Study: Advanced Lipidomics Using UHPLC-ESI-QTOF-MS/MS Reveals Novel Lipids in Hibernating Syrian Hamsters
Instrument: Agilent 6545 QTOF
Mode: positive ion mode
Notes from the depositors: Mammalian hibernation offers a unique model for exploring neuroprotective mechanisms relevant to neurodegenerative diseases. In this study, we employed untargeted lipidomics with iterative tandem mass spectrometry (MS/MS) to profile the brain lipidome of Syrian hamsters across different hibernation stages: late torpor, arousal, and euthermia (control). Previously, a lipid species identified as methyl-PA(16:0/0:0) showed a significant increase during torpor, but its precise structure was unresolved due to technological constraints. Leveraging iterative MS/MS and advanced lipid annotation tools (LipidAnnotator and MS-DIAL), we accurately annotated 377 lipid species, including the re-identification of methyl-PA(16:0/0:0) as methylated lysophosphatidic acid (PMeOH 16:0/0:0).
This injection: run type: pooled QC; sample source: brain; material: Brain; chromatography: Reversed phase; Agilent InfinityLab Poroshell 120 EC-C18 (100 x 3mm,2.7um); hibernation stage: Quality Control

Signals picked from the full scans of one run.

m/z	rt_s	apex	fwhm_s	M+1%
796.587	693	2.7e5	5	45
1576.227	693	1.6e5	5	102
650.620	693	5.1e4	8	42
818.580	693	4.5e4	6	47
782.650	693	3.7e4	6	49
811.101	693	2.9e4	6	-
840.704	693	2.2e4	10	51
592.566	693	2.0e4	6	35
1598.207	693	2.0e4	6	107
1584.194	693	1.4e4	4	96
574.555	693	9.6e3	6	40
766.575	693	8.6e3	7	43
826.573	694	3.0e4	10	44
892.602	694	2.2e4	9	48
1602.238	695	9.3e3	5	104
895.576	695	8.6e3	10	54
814.635	696	8.8e5	7	50
811.669	696	6.4e4	4	-
836.616	696	5.6e4	5	45
844.606	696	2.9e4	15	49
872.687	697	2.8e5	7	48
774.645	697	1.4e4	5	-
746.571	698	3.4e5	5	39
822.644	698	1.2e5	5	45
768.552	698	6.1e4	5	42
800.661	698	5.8e4	5	-
775.642	698	5.4e4	5	47
804.629	698	4.7e4	10	44
739.570	698	3.4e4	5	42
734.614	698	2.2e4	4	44
790.535	698	1.8e4	5	43
808.665	699	5.6e4	5	48
778.575	699	5.2e4	5	45
858.714	699	2.9e4	5	48
716.559	699	1.5e4	5	45
800.557	699	1.4e4	5	54
896.685	699	1.1e4	5	53
568.566	699	9.6e3	4	39
866.720	700	1.5e5	5	50
830.648	700	1.4e5	5	46
772.586	700	1.4e5	5	41
808.628	700	3.3e4	4	-
794.567	700	3.1e4	6	47
626.619	700	2.6e4	5	41
864.647	700	1.6e4	5	50
776.557	700	1.6e4	15	45
844.698	700	1.4e4	5	48
816.549	700	9.6e3	6	43
834.645	701	2.8e5	4	47
801.659	701	1.8e5	5	42
870.715	701	9.8e4	4	47
794.651	701	5.4e4	4	46
760.629	701	5.0e4	5	-
813.664	701	3.7e4	4	-
742.575	701	1.9e4	5	43
850.617	701	1.4e4	5	51
786.646	701	1.2e4	7	-
765.585	702	8.8e4	5	48
761.651	703	6.3e4	4	40
368.425	703	1.6e4	38	29
783.638	703	1.3e4	5	-
780.631	704	1.2e5	4	-
816.704	704	8.0e4	4	47
638.620	704	6.3e4	5	44
758.651	704	4.2e4	5	46
623.620	704	3.2e4	6	41
787.668	704	3.0e4	4	-
840.648	704	2.0e4	11	41
827.674	704	1.8e4	5	44
826.676	704	1.5e4	5	-
849.663	704	1.3e4	5	-
805.677	704	1.1e4	5	-
806.648	705	5.9e4	5	43
842.719	705	4.0e4	4	53
784.665	705	2.5e4	4	49
806.606	706	3.7e4	6	-
817.650	706	1.5e4	5	-
642.546	706	1.4e4	4	50
828.587	706	1.1e4	6	50
798.601	706	9.8e3	6	52
526.520	707	7.7e4	5	34
776.620	707	2.2e4	4	43
799.668	707	2.0e4	5	-
780.592	708	6.5e5	4	49
802.573	708	1.7e5	4	42
548.504	708	1.4e5	5	34
807.600	708	1.0e5	4	-
818.649	708	7.0e4	4	44
838.644	708	4.9e4	5	47
824.555	708	3.9e4	4	50
854.719	708	2.8e4	4	45
668.561	708	2.7e4	4	-
796.665	708	2.3e4	5	54
843.667	708	2.3e4	5	53
746.606	708	1.5e4	6	46
475.415	708	1.2e4	5	38
809.604	708	9.5e3	4	-
802.636	709	8.9e4	6	45
640.587	709	1.2e4	23	-
589.461	709	1.0e4	26	33
